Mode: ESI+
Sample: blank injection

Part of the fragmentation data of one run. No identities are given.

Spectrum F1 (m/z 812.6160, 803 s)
major:
759.561 274.989 272.973 268.979 256.979 254.963
minor:
763.472 646.479 507.245 289.005 270.995 180.939

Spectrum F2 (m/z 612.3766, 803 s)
major:
517.283
minor:
612.369 594.337 559.331 507.477 433.813 248.992 232.997 230.981 214.986 191.081 93.037 91.926 91.057

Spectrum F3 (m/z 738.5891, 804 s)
major:
703.551 451.272 248.991 232.997 230.981 214.986
minor:
703.714 469.284 467.268 211.940 198.991 91.929 89.911

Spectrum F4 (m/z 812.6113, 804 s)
major:
759.564 274.989 272.973 268.978 256.979 254.963
minor:
527.268 507.241 289.004 270.994 201.202 128.122 111.946 91.928 84.931

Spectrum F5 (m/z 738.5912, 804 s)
major:
703.551 451.273 248.991 232.997 230.980 214.986
minor:
485.274 469.283 467.269 406.004 352.400 348.159 267.051 264.929 251.131 239.023 230.833 217.003 198.991 165.970 81.085

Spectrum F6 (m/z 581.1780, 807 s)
major:
581.177 411.104 197.060 123.024
minor:
556.735 491.943 351.417 193.898 179.110

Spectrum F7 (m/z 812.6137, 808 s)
major:
759.565 274.990 272.973 268.977 256.979 254.963
minor:
751.040 507.247 448.355 320.703 290.984 289.004 270.994 204.160 200.056 199.140 157.132

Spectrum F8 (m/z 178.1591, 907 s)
major:
178.159
minor:
169.863 149.119 139.146 131.995 119.049 106.049 100.961 91.054 83.106

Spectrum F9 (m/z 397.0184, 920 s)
major:
397.019 369.023 274.982 154.078
minor:
353.030 346.084 141.113

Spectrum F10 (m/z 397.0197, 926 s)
major:
397.018 369.024 274.982 154.078
minor:
360.994 353.031 323.173 292.992 272.967 251.170 248.246 198.803 86.049

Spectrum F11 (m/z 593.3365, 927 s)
major:
593.333 329.324 285.009 268.979 105.073 93.037 91.057 77.042 75.026
minor:
557.161 507.272 398.795 341.055 289.004 270.994 180.990 133.104 119.089 111.117 97.102 86.097 79.021

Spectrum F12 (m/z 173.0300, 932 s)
major:
150.014 132.004 122.019
minor:
173.030 149.980 149.940 148.977 145.035 130.966 104.008 99.003 97.008

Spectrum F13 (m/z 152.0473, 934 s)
major:
152.047 115.964 97.010 88.023 88.004
minor:
138.980 133.975 129.021 116.972 111.020 110.071 110.060 106.015 100.014 99.014 79.018 78.999

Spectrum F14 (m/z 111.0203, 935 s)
major:
97.010 88.004
minor:
106.015 102.956 98.961 88.023 87.004 83.049 79.018

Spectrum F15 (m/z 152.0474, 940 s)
major:
152.047 115.964 97.010 88.023 88.004
minor:
138.980 133.975 129.021 128.019 116.972 111.020 110.071 106.015 101.025 100.014 97.029 79.018 78.999

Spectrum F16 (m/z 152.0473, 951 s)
major:
152.047 115.964 97.010 88.023 88.004
minor:
138.980 133.975 129.020 119.036 116.972 111.020 110.060 109.019 106.015 106.004 101.025 100.014 97.028 92.950 84.960 79.018 78.999

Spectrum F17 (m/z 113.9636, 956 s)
major:
113.964 108.958 91.057 91.001 90.948
minor:
100.025 100.006 97.084 96.081 86.060 83.086 80.035 79.054

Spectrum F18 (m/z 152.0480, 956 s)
major:
152.047 115.964 97.010 88.023 88.004
minor:
147.031 138.980 134.060 133.975 129.020 128.019 116.972 111.020 110.060 107.049 106.015 101.025 100.014 97.028 84.960 79.018 78.999

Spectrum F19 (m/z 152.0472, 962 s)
major:
152.048 97.010 88.004
minor:
147.031 138.980 134.060 133.975 129.020 120.981 116.972 115.964 111.020 110.060 106.004 102.970 101.025 100.014 97.029 88.023 84.960 79.018 78.999

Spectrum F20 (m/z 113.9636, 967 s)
major:
113.964 108.958 90.948
minor:
100.006 97.065 96.081 96.045 91.057 91.001 86.060 80.034 79.054

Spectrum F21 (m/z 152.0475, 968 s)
major:
152.047 88.004
minor:
138.980 134.059 133.974 129.021 128.987 128.020 124.040 115.964 111.020 110.060 107.960 101.025 100.013 97.028 97.010 92.950 90.063 88.023 84.960 78.999

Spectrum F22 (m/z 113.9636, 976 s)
major:
113.964 108.958 90.948
minor:
97.065 96.080 96.044 91.057 91.001 86.060 84.960 79.055
